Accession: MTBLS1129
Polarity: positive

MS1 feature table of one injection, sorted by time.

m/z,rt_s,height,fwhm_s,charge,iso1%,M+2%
305.084,119,1.5e4,2,1,14,-
376.168,119,1.2e4,3,1,19,-
515.317,119,8.0e3,2,1,21,-
314.128,119,6.4e3,2,-,-,-
385.220,119,4.7e3,2,1,27,-
189.961,119,3.1e3,10,-,-,-
585.235,119,2.9e3,2,-,-,-
355.196,119,6.3e3,2,-,-,-
79.018,119,4.6e3,23,-,-,-
220.023,119,4.0e3,2,-,-,-
112.006,119,3.2e3,24,-,-,-
126.994,120,4.0e3,3,-,-,-
221.093,120,1.5e4,1,-,-,-
318.164,120,4.7e3,3,-,-,-
169.045,120,3.8e3,5,-,-,-
195.966,120,3.4e3,2,-,-,-
175.086,120,3.2e3,2,-,-,-
246.132,120,9.8e3,2,-,-,-
203.033,120,4.7e3,15,-,-,-
600.344,120,4.4e3,3,1,38,-
200.128,120,3.9e3,2,-,-,-
160.987,120,1.3e4,23,-,-,-
529.309,120,4.7e3,2,-,-,-
364.874,120,3.9e3,2,-,-,-
551.291,120,3.6e3,2,-,-,-
145.004,120,3.1e3,7,-,-,-
128.019,121,1.6e4,24,-,-,-
141.958,121,1.6e4,24,-,-,-
177.954,121,8.5e3,24,-,-,-
330.166,121,3.0e3,2,-,-,-
198.939,121,1.5e4,1,-,-,-
194.153,121,1.2e4,19,-,-,-
141.001,121,1.1e4,23,-,-,-
188.917,121,1.1e4,1,-,-,-
318.876,121,1.1e4,2,-,-,-
77.038,121,1.1e4,2,-,-,-
273.955,121,1.0e4,3,-,-,-
91.053,121,1.0e4,1,-,-,-
350.834,121,9.9e3,2,-,-,-
231.907,121,9.7e3,21,-,-,-
100.110,121,8.0e3,1,-,-,-
151.034,121,7.4e3,23,-,-,-
192.939,121,4.6e3,2,-,-,-
86.095,121,3.3e3,1,-,-,-
122.094,121,3.0e3,2,-,-,-
229.139,121,3.0e3,5,-,-,-
185.023,121,7.1e3,15,-,-,-
290.945,121,6.9e3,24,-,-,-
257.975,121,6.1e3,5,-,-,-
126.990,121,5.1e3,6,-,-,-
202.013,121,4.9e3,7,-,-,-
173.128,122,4.1e3,3,-,-,-
132.101,122,3.8e3,4,-,-,-
201.122,122,3.8e3,4,-,-,-
389.241,122,3.1e3,2,-,-,-
233.149,122,1.6e4,2,-,-,-
272.196,122,6.4e3,1,-,-,-
189.122,122,5.2e3,2,-,-,-
239.966,122,4.8e3,9,-,-,-
176.555,122,4.1e3,8,-,-,-
390.184,123,7.5e3,2,-,-,-
143.118,123,4.4e3,2,-,-,-
195.964,123,3.5e3,4,-,-,-
182.985,123,3.4e3,23,-,-,-
145.001,123,2.9e3,3,-,-,-
249.126,123,7.8e3,2,-,-,-
383.200,123,5.9e3,2,-,-,-
339.066,123,3.2e3,11,-,-,-
221.091,123,1.1e4,3,-,-,-
255.942,123,9.5e3,9,-,-,-
137.044,123,7.6e3,2,-,-,-
273.058,124,1.4e4,2,-,-,-
276.177,124,9.2e3,3,-,-,-
134.117,124,5.1e3,23,-,-,-
182.080,124,3.7e3,4,-,-,-
139.987,124,4.8e3,23,-,-,-
368.708,124,3.6e3,2,-,-,-
205.097,124,5.6e3,2,-,-,-
218.977,124,4.7e3,3,-,-,-
407.228,125,1.6e4,3,1,19,-
260.152,125,8.6e3,4,-,-,-
70.013,125,5.6e3,23,-,-,-
286.175,125,3.3e3,3,-,-,-
318.080,125,2.8e3,2,-,-,-
129.979,125,4.8e3,22,-,-,-
227.103,125,4.7e3,2,-,-,-
255.945,126,1.0e4,3,-,-,-
241.979,126,3.2e3,8,-,-,-
169.045,126,4.1e3,18,-,-,-
302.196,126,3.9e3,2,-,-,-
330.166,126,6.9e3,2,-,-,-
439.181,126,6.8e3,2,-,-,-
101.950,126,3.4e3,20,-,-,-
258.064,127,1.4e4,1,-,-,-
150.048,127,5.3e3,3,-,-,-
129.535,127,4.9e3,2,-,-,-
195.120,127,4.8e3,2,-,-,-
181.070,127,4.7e3,2,-,-,-
327.176,127,3.3e3,2,-,-,-
383.028,127,3.1e3,3,-,-,-
242.100,127,1.4e4,2,-,-,-
138.541,127,5.4e3,3,-,-,-
209.128,127,4.9e3,2,-,-,-
299.090,127,4.2e3,2,-,-,-
318.165,127,3.6e3,2,-,-,-
223.105,127,1.2e4,1,-,-,-
158.961,127,6.4e3,24,-,-,-
138.543,127,4.7e3,3,-,-,-
195.966,127,3.3e3,3,-,-,-
170.080,127,4.0e3,2,-,-,-
143.118,128,1.5e4,2,1,12,-
262.130,128,1.3e4,2,-,-,-
132.100,128,1.2e4,3,-,-,-
325.172,128,4.3e3,2,-,-,-
211.105,128,3.4e3,2,-,-,-
171.110,128,3.4e3,2,-,-,-
324.919,128,5.4e3,2,2,31,-
367.709,128,3.8e3,2,2,46,-
311.180,128,3.8e3,3,-,-,-
334.110,128,3.8e3,2,-,-,-
136.075,128,3.6e3,3,-,-,-
268.097,128,3.2e3,3,-,-,-
145.004,128,2.9e3,3,-,-,-
384.113,128,8.7e3,2,1,19,-
237.121,128,5.9e3,2,-,-,-
162.006,128,3.0e3,23,-,-,-
473.666,129,3.2e3,2,-,-,-
247.128,129,1.3e4,2,-,-,-
255.942,129,1.0e4,7,-,-,-
236.995,129,4.0e3,3,-,-,-
201.122,129,3.6e3,3,-,-,-
274.965,129,3.1e3,6,-,-,-
218.151,129,6.7e3,10,-,-,-
273.951,130,7.8e3,3,-,-,-
223.109,130,5.1e3,3,-,-,-
218.974,130,5.1e3,7,-,-,-
220.023,130,3.4e3,5,-,-,-
218.977,130,4.7e3,6,-,-,-
453.194,130,4.5e3,2,1,25,-
361.863,130,4.0e3,2,-,-,-
332.183,130,2.9e3,2,-,-,-
261.143,131,8.3e3,1,-,-,-
272.936,131,6.7e3,6,-,-,-
149.107,131,3.2e3,2,-,-,-
310.666,131,4.1e3,1,-,-,-
357.214,131,3.7e3,2,-,-,-
302.121,131,3.2e3,2,-,-,-
421.530,131,9.0e3,2,3,58,-
490.789,131,6.7e3,2,2,52,-
306.920,131,5.1e3,2,-,-,-
370.233,131,4.1e3,2,-,-,-
297.111,131,3.9e3,2,-,-,-
307.164,131,3.8e3,2,-,-,-
445.702,131,3.1e3,1,2,50,-
316.651,131,3.0e3,1,-,-,-
203.024,132,1.0e4,1,-,-,-
612.817,132,8.3e3,2,2,71,-
302.413,132,7.3e3,2,-,-,-
282.181,132,7.2e3,2,-,-,-
312.192,132,5.6e3,2,1,22,-
302.662,132,5.3e3,2,-,-,-
316.400,132,4.5e3,2,-,-,-
195.961,132,3.2e3,9,-,-,-
302.924,132,3.2e3,10,-,-,-
207.110,132,1.7e4,2,1,10,-
260.149,132,1.2e4,2,-,-,-
139.018,132,8.6e3,23,-,-,-
279.092,132,7.2e3,5,-,-,-
185.124,132,5.4e3,1,-,-,-
236.995,132,4.3e3,2,-,-,-
353.179,132,4.0e3,2,-,-,-
304.162,132,4.0e3,2,-,-,-
227.044,132,3.9e3,2,-,-,-
126.102,132,3.3e3,20,-,-,-
187.056,132,3.5e3,23,-,-,-
257.975,133,7.1e3,8,-,-,-
273.955,133,7.9e3,6,-,-,-
403.554,133,4.3e3,3,3,62,-
236.073,133,5.5e3,3,-,-,-
517.268,133,3.5e3,2,-,-,-
249.155,133,3.1e3,3,-,-,-
154.990,134,5.8e3,84,-,-,-
167.549,134,3.7e3,19,-,-,-
340.224,134,3.4e3,3,-,-,-
195.965,134,3.2e3,2,-,-,-
61.008,134,2.9e3,21,-,-,-
365.213,134,1.6e4,3,2,46,-
243.184,134,4.4e3,2,-,-,-
89.507,134,3.3e3,24,-,-,-
504.279,134,1.0e4,3,1,27,-
485.356,134,9.4e3,2,1,31,-
272.936,134,6.7e3,5,-,-,-
149.061,134,3.4e3,2,-,-,-
167.013,135,1.5e4,21,-,-,-
399.236,135,1.1e4,2,1,23,-
185.022,135,6.7e3,7,-,-,-
394.887,135,4.1e3,2,-,-,-
147.035,135,3.6e3,19,-,-,-
344.180,135,5.4e3,3,-,-,-
371.227,135,5.1e3,2,-,-,-
202.013,135,4.6e3,12,-,-,-
369.194,135,4.6e3,2,2,39,-
216.086,135,4.1e3,10,-,-,-
448.745,135,3.5e3,5,2,54,-
90.526,135,2.9e3,21,-,-,-
255.942,136,1.1e4,5,-,-,-
230.153,136,7.8e3,2,-,-,-
81.521,136,5.9e3,21,-,-,-
391.232,136,5.3e3,3,3,64,-
270.191,136,4.3e3,4,-,-,-
164.092,136,4.2e3,3,-,-,-
213.115,136,3.2e3,3,-,-,-
279.096,137,6.9e3,3,-,-,-
239.966,137,5.5e3,14,-,-,-
457.745,137,4.0e3,2,-,-,-
362.154,137,4.0e3,2,-,-,-
181.072,137,1.8e4,2,-,-,-
272.933,137,6.8e3,3,-,-,-
118.122,137,6.3e3,18,-,-,-
252.123,137,4.0e3,2,-,-,-
168.024,137,3.8e3,22,-,-,-
397.707,137,9.3e3,2,2,40,-
425.978,137,5.5e3,2,-,-,-
425.727,137,5.4e3,2,2,60,-
107.048,137,4.9e3,2,-,-,-
125.524,137,4.3e3,2,-,-,-
135.043,137,3.8e3,2,-,-,-
237.005,138,1.3e4,2,-,-,-
220.026,138,3.5e3,5,-,-,-
255.945,138,1.1e4,3,-,-,-
239.149,138,7.9e3,3,-,-,-
136.062,138,5.9e3,6,-,-,-
389.557,138,4.2e3,2,3,72,-
422.044,138,3.6e3,2,-,-,-
184.002,138,1.1e4,23,-,-,-
400.464,138,7.2e3,2,2,44,-
400.718,138,6.4e3,2,-,-,-
494.005,138,5.4e3,2,-,-,-
230.141,138,5.2e3,2,-,-,-
439.221,138,5.1e3,1,-,-,-
561.302,138,4.0e3,3,1,37,-
382.205,138,3.5e3,3,2,57,-
533.614,138,3.5e3,1,3,89,-
330.201,138,3.4e3,3,-,-,-
353.219,138,3.2e3,2,-,-,-
494.258,138,7.6e3,2,2,34,-
400.470,138,6.8e3,3,-,-,-
207.071,138,6.3e3,2,-,-,-
395.611,138,3.2e3,1,-,-,-
395.409,138,3.0e3,2,-,-,-
443.760,138,3.0e3,2,-,-,-
298.047,139,1.8e4,1,-,-,-
318.165,139,4.0e3,2,-,-,-
232.079,139,1.1e4,2,-,-,-
111.010,139,3.7e3,37,-,-,-
140.528,139,2.9e3,2,-,-,-
267.016,139,1.8e4,2,-,-,-
295.165,139,1.2e4,2,-,-,-
131.523,139,8.1e3,3,-,-,-
346.221,139,8.0e3,2,-,-,-
221.014,139,7.6e3,3,-,-,-
601.334,139,6.0e3,3,1,38,-
193.019,139,3.3e3,3,-,-,-
350.968,139,3.0e3,3,-,-,-
190.848,140,1.2e4,2,-,-,-
458.122,140,7.8e3,2,1,39,-
376.186,140,7.0e3,3,1,22,-
369.212,140,6.5e3,2,1,23,-
249.062,140,5.3e3,2,-,-,-
337.099,140,4.2e3,2,-,-,-
435.240,140,4.0e3,2,-,-,-
667.137,140,3.8e3,2,1,38,-
455.090,140,3.7e3,2,-,-,-
305.022,140,3.7e3,3,-,-,-
465.142,140,3.2e3,1,-,-,-
391.195,140,3.0e3,1,-,-,-
915.236,140,2.9e3,2,-,-,-
146.342,140,1.7e4,2,-,-,-
141.057,140,1.5e4,2,-,-,-
651.221,140,1.5e4,2,1,36,-
345.088,140,1.3e4,2,2,39,-
273.071,140,1.3e4,3,1,24,-
140.049,140,1.3e4,2,-,-,-
341.013,140,1.3e4,3,-,-,-
545.101,140,1.2e4,2,-,-,-
243.181,140,1.2e4,2,-,-,-
431.154,140,1.1e4,2,1,38,20
302.080,140,9.6e3,3,-,-,-
568.151,140,9.2e3,2,2,63,-
469.114,140,9.1e3,3,1,33,-
134.059,140,9.0e3,2,-,-,-
191.629,140,8.5e3,2,-,-,-
471.156,140,8.5e3,2,-,-,-
279.092,140,7.8e3,13,-,-,-
673.195,140,7.6e3,2,1,56,-
681.182,140,7.6e3,2,2,102,-
689.670,140,7.4e3,2,-,-,-
560.164,140,7.3e3,2,1,52,-
89.039,140,7.2e3,2,-,-,-
252.048,140,6.0e3,3,2,29,-
161.077,140,5.7e3,1,-,-,-
583.048,140,5.0e3,2,-,-,-
453.141,140,4.7e3,1,-,-,-
127.053,140,4.7e3,1,-,-,-
636.248,140,4.0e3,2,-,-,-
368.183,140,3.8e3,2,-,-,-
387.064,140,3.5e3,2,1,40,-
103.053,140,3.4e3,3,-,-,-
548.078,140,3.4e3,3,-,-,-
379.076,140,3.2e3,2,2,67,-
697.155,140,3.2e3,2,2,61,-
666.187,140,3.1e3,1,-,-,-
390.160,140,3.1e3,2,-,-,-
385.141,140,3.0e3,2,-,-,-
825.084,140,2.9e3,2,-,-,-
531.087,140,6.7e3,3,1,36,-
458.618,140,5.3e3,2,2,57,-
157.076,140,4.1e3,3,-,-,-
389.204,140,3.8e3,3,-,-,-
407.168,140,3.1e3,2,-,-,-
387.566,140,3.0e3,2,2,47,-
365.181,141,8.0e3,3,2,50,-
142.539,141,3.7e3,3,-,-,-
395.559,141,3.7e3,2,2,43,-
692.370,141,1.2e4,2,-,-,-
373.000,141,1.1e4,3,1,18,-
311.032,141,4.0e3,3,-,-,-
193.520,141,3.9e3,3,-,-,-
346.690,141,3.5e3,2,-,-,-
391.010,141,3.4e3,3,-,-,-
357.021,141,2.9e3,1,-,-,-
237.121,141,9.3e3,3,-,-,-
348.177,141,7.4e3,4,-,-,-
366.185,141,6.7e3,2,3,54,-
548.771,141,4.3e3,2,2,81,-
166.085,142,6.5e3,3,-,-,-
263.141,142,1.3e4,2,-,-,-
293.112,142,1.3e4,2,-,-,-
267.133,142,8.1e3,2,-,-,-
382.198,142,8.0e3,2,-,-,-
386.625,142,4.0e3,2,-,-,-
734.306,142,3.4e3,2,1,39,-
186.547,142,3.1e3,2,-,-,-
315.093,142,2.9e3,1,-,-,-
176.556,142,4.4e3,11,-,-,-
490.935,142,3.8e3,3,3,105,-
302.195,142,3.1e3,1,-,-,-
112.006,142,2.9e3,3,-,-,-
441.331,143,8.9e3,2,1,24,-
577.261,143,8.8e3,2,-,-,-
221.169,143,7.7e3,3,2,28,-
407.229,143,6.1e3,3,-,-,-
236.070,143,4.6e3,10,-,-,-
79.018,143,3.1e3,41,-,-,-
114.091,143,1.2e4,2,-,-,-
340.064,143,3.0e3,2,-,-,-
255.945,143,9.8e3,4,-,-,-
332.179,143,7.6e3,3,-,-,-
215.093,143,6.0e3,18,-,-,-
304.182,143,3.3e3,2,-,-,-
314.172,143,3.1e3,2,-,-,-
241.976,143,2.9e3,4,-,-,-
295.164,143,5.0e3,2,-,-,-
330.201,143,3.2e3,3,-,-,-
495.028,143,2.9e3,2,2,57,-
500.271,144,5.4e3,2,1,33,-
229.031,144,3.6e3,2,-,-,-
692.380,144,3.1e3,2,3,79,-
150.057,144,3.0e3,3,-,-,-
277.117,144,1.1e4,2,-,-,-
289.052,144,7.9e3,2,-,-,-
186.029,144,4.2e3,2,-,-,-
359.972,144,4.0e3,2,-,-,-
216.086,144,3.9e3,3,-,-,-
121.030,144,3.1e3,2,-,-,-
197.172,145,1.1e4,27,-,-,-
271.040,145,6.5e3,3,-,-,-
132.101,145,1.6e4,2,-,-,-
244.117,145,1.2e4,2,-,-,-
390.187,145,7.1e3,2,-,-,-
299.091,145,6.1e3,2,-,-,-
452.737,145,4.0e3,1,2,40,-
362.191,145,1.4e4,2,-,-,-
332.691,145,3.1e3,2,-,-,-
232.172,146,8.3e3,2,-,-,-
70.012,146,5.4e3,101,-,-,-
190.049,146,1.7e4,3,1,11,-
162.055,146,5.2e3,2,-,-,-
129.979,146,4.5e3,49,-,-,-
321.130,146,3.7e3,2,-,-,-
159.097,146,3.4e3,3,-,-,-
300.200,146,3.2e3,2,-,-,-
160.986,147,1.1e4,187,-,-,-
527.785,147,5.5e3,2,2,57,-
236.999,147,4.6e3,3,-,-,-
399.184,147,4.9e3,2,2,45,-
218.974,147,4.5e3,4,-,-,-
531.917,147,3.2e3,2,3,69,-
532.245,147,3.1e3,2,-,-,-
316.211,147,1.5e4,2,-,-,-
